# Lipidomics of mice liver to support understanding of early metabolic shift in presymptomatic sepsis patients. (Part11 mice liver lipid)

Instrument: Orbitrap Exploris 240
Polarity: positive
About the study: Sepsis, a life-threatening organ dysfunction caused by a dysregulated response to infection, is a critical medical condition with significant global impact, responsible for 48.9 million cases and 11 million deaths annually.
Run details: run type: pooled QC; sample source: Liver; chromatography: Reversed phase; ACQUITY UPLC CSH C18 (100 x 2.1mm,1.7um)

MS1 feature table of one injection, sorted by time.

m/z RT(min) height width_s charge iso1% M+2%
642.506 10.82 4.3e5 9 - - -
618.517 10.82 3.9e5 9 - - -
629.454 10.82 3.5e5 10 1 42 -
677.591 10.83 1.4e6 9 - - -
817.193 10.83 5.8e5 9 - - -
877.267 10.83 5.1e5 11 - - -
691.607 10.83 3.1e5 9 - - -
862.251 10.85 2.4e6 11 1 79 63
822.637 10.85 4.2e5 12 1 57 -
720.590 10.86 1.7e6 12 - - -
1256.003 10.86 1.7e6 7 1 89 42
617.514 10.86 7.6e5 9 - - -
910.217 10.86 6.7e5 11 1 89 81
818.195 10.86 5.3e5 9 - - -
878.264 10.86 4.7e5 8 - - -
660.556 10.86 3.7e5 9 - - -
860.235 10.86 3.6e5 6 1 74 -
337.274 10.86 3.4e5 9 - - -
648.556 10.86 3.4e5 9 1 39 -
836.616 10.87 4.0e6 11 1 57 -
774.601 10.87 3.4e6 11 1 44 12
676.588 10.87 3.0e6 9 - - -
766.536 10.87 2.3e6 11 1 45 -
690.603 10.87 6.3e5 10 - - -
876.266 10.87 6.2e5 10 - - -
371.240 10.87 5.5e5 13 - - -
828.506 10.87 5.2e5 11 1 64 18
678.594 10.87 4.1e5 9 - - -
857.147 10.87 3.8e5 11 - - -
599.503 10.87 3.1e5 9 1 45 -
834.599 10.88 1.4e6 11 1 56 -
1104.171 10.88 8.2e5 13 1 99 101
794.607 10.88 6.1e5 9 - - -
1132.200 10.88 4.0e5 13 1 107 -
661.555 10.88 3.8e5 8 - - -
1488.100 10.88 3.8e5 5 1 76 38
782.504 10.88 3.7e5 12 1 56 -
1163.230 10.88 2.9e5 11 1 61 -
838.627 10.90 9.3e5 18 1 36 -
1107.170 10.90 5.7e5 13 1 67 -
1160.232 10.90 4.0e5 13 1 94 100
817.644 10.90 3.1e5 11 - - -
788.518 10.91 5.8e5 13 - - -
850.488 10.91 4.7e5 13 - - -
795.610 10.91 3.2e5 9 - - -
771.572 10.92 5.3e5 14 1 37 -
1089.249 10.92 4.2e5 28 1 62 32
878.244 10.96 4.6e5 9 - - -
752.559 10.97 9.7e5 13 1 55 15
776.559 10.98 1.2e6 12 1 53 -
879.243 10.98 4.2e5 9 1 80 37
924.270 11.03 2.0e6 3 1 93 -
927.269 11.03 9.3e5 3 - - -
1178.189 11.03 2.9e5 11 1 103 103
746.605 11.04 1.8e6 18 1 48 -
670.188 11.07 2.9e6 10 1 63 47
774.253 11.07 1.5e6 11 1 75 58
1072.234 11.09 2.4e6 26 1 94 88
968.206 11.09 2.2e6 10 1 92 83
996.236 11.09 4.8e5 9 1 99 -
1100.266 11.11 2.0e6 23 - - -
1101.267 11.15 2.1e6 23 1 96 62
1086.249 11.15 6.8e5 25 1 94 93
1066.134 11.15 3.2e5 24 1 99 -
801.620 11.16 6.4e5 19 1 31 -
806.569 11.16 5.6e5 12 1 55 -
1105.264 11.16 4.4e5 21 - - -
1065.133 11.18 3.4e5 25 - - -
824.616 11.19 2.4e6 14 1 53 17
800.617 11.19 1.3e6 20 - - -
1148.306 11.21 6.0e5 11 1 108 -
1222.325 11.29 4.5e5 14 - - -
1223.326 11.32 5.2e5 14 1 110 75
851.252 11.32 4.9e5 19 1 80 41
865.250 11.34 1.6e6 11 1 52 -
861.237 11.34 4.2e5 8 - - -
860.236 11.35 4.3e5 9 - - -
818.194 11.36 1.1e6 10 - - -
819.193 11.36 9.9e5 9 1 46 27
282.905 11.36 4.7e5 150 - - -
855.149 11.37 2.5e6 11 1 83 76
876.266 11.37 7.7e5 11 1 83 65
835.116 11.37 3.0e5 9 1 63 39
712.289 11.38 4.5e6 10 1 65 45
817.193 11.38 1.3e6 10 - - -
863.252 11.39 3.8e6 11 1 84 -
867.248 11.39 4.4e5 9 - - -
1086.291 11.48 3.3e5 8 1 86 87
1058.256 11.49 9.0e5 13 1 102 102
796.622 11.50 6.2e5 15 1 53 -
658.541 11.53 3.9e6 11 1 48 -
663.496 11.54 2.7e6 11 1 45 -
984.237 11.54 2.6e6 13 1 96 87
700.588 11.54 4.8e5 9 1 53 -
1040.296 11.54 3.2e5 11 - - -
679.470 11.55 1.9e6 11 1 53 -
686.572 11.56 1.4e6 9 1 45 -
782.569 11.56 8.1e5 15 1 50 20
1041.295 11.57 3.2e5 11 1 88 -
665.507 11.59 5.0e5 16 - - -
774.253 11.61 1.3e6 20 1 73 56
660.553 11.61 6.9e5 15 - - -
681.482 11.61 4.1e5 18 1 46 -
1100.266 11.64 1.4e6 18 1 102 97
1106.171 11.64 3.2e5 15 1 68 -
800.617 11.65 4.2e6 14 1 50 15
661.559 11.65 3.3e5 11 - - -
1149.307 11.66 3.7e5 12 1 97 64
1104.175 11.66 3.5e5 17 - - -
1104.266 11.67 5.0e5 17 - - -
794.569 11.68 7.3e5 13 1 55 -
1148.307 11.68 3.1e5 14 - - -
1105.173 11.69 3.2e5 17 - - -
770.569 11.73 1.9e6 12 1 48 14
1086.248 11.74 4.5e5 19 1 100 -
1072.234 11.75 1.7e6 17 1 98 97
705.486 11.75 1.3e6 13 1 47 18
712.588 11.75 8.0e5 14 1 53 -
1047.202 11.76 3.5e6 18 1 58 27
689.512 11.76 1.6e6 14 1 45 13
684.557 11.78 2.1e6 14 1 48 -
960.361 11.81 9.0e5 11 1 88 84
1164.285 11.84 3.9e5 11 1 83 50
1162.287 11.85 4.3e5 9 - - -
1190.316 11.85 3.5e5 11 - - -
838.632 11.86 1.4e6 14 1 56 18
1136.254 11.86 7.2e5 13 1 68 39
752.559 11.87 1.3e6 13 1 46 14
1135.256 11.89 7.7e5 13 - - -
1134.255 11.89 6.4e5 13 - - -
1163.287 11.89 3.9e5 11 - - -
1191.317 11.89 3.7e5 11 1 106 67
1079.266 11.93 3.1e5 13 1 55 -
1076.270 11.96 4.5e5 13 1 95 93
785.653 11.97 2.1e6 15 1 50 15
788.269 11.97 1.3e6 11 1 73 62
862.632 11.97 1.0e6 15 1 56 24
772.621 11.97 6.2e5 15 1 53 -
759.638 11.98 1.7e6 15 1 49 17
782.569 12.04 1.4e6 13 1 45 -
1028.281 12.04 1.2e6 12 - - -
1030.281 12.04 4.7e5 12 - - -
1005.166 12.05 1.8e6 12 1 89 89
990.190 12.05 7.5e5 11 - - -
950.200 12.05 4.3e5 10 1 91 64
1011.251 12.06 5.3e5 11 - - -
1010.250 12.06 4.3e5 10 - - -
938.269 12.06 3.6e5 13 - - -
1026.281 12.07 1.5e6 11 1 83 -
1040.297 12.07 1.1e6 12 1 97 101
1008.165 12.07 1.0e6 12 1 70 45
991.186 12.07 7.8e5 12 1 66 -
1029.282 12.07 7.7e5 11 - - -
989.186 12.07 6.3e5 12 - - -
949.200 12.08 4.7e5 12 - - -
762.601 12.09 2.3e6 15 1 45 -
936.269 12.09 4.7e5 13 1 88 -
908.238 12.11 4.0e6 11 1 83 78
964.301 12.14 3.5e5 13 1 77 -
1087.250 12.15 3.9e5 13 - - -
1011.166 12.16 3.1e5 15 1 49 -
1100.266 12.18 1.8e6 13 1 96 92
1086.249 12.18 4.2e5 12 - - -
1088.249 12.18 3.6e5 15 - - -
1148.309 12.19 3.3e5 15 1 100 102
1072.234 12.20 1.5e6 13 1 102 85
1163.285 12.20 6.7e5 11 1 106 72
1105.262 12.20 3.2e5 13 1 49 23
689.199 12.21 4.9e5 11 1 32 -
740.265 12.22 1.0e6 10 1 67 49
1162.284 12.24 7.3e5 11 - - -
1135.254 12.25 1.8e6 11 1 101 66
610.221 12.25 1.8e6 13 1 61 43
1134.254 12.25 1.5e6 13 - - -
1190.316 12.26 6.2e5 12 1 108 107
1194.314 12.26 3.2e5 11 1 53 24
835.258 12.32 7.7e5 16 - - -
836.257 12.37 6.5e5 16 1 56 -
834.258 12.38 8.5e5 17 - - -
589.480 12.41 4.9e5 12 1 31 -
605.454 12.41 3.2e5 12 - - -
938.285 12.44 1.5e6 12 - - -
1010.326 12.44 6.7e5 10 1 92 -
668.263 12.45 2.8e6 11 1 66 43
1013.324 12.45 3.6e5 9 - - -
816.215 12.46 1.0e6 11 1 70 -
728.559 12.46 2.9e5 13 1 60 -
939.285 12.47 1.2e6 11 1 86 63
953.360 12.47 4.0e5 13 1 47 -
1029.176 12.47 3.4e5 10 - - -
811.669 12.48 2.2e6 14 1 60 21
639.496 12.48 2.1e6 11 1 53 12
934.345 12.48 1.8e6 11 1 77 59
655.470 12.48 1.5e6 10 1 45 -
810.598 12.48 1.0e6 16 1 46 -
933.324 12.48 8.2e5 11 - - -
662.572 12.48 7.4e5 11 1 57 -
893.447 12.48 4.0e5 13 - - -
445.120 12.48 3.9e5 11 - - -
1067.133 12.48 3.6e5 12 1 68 -
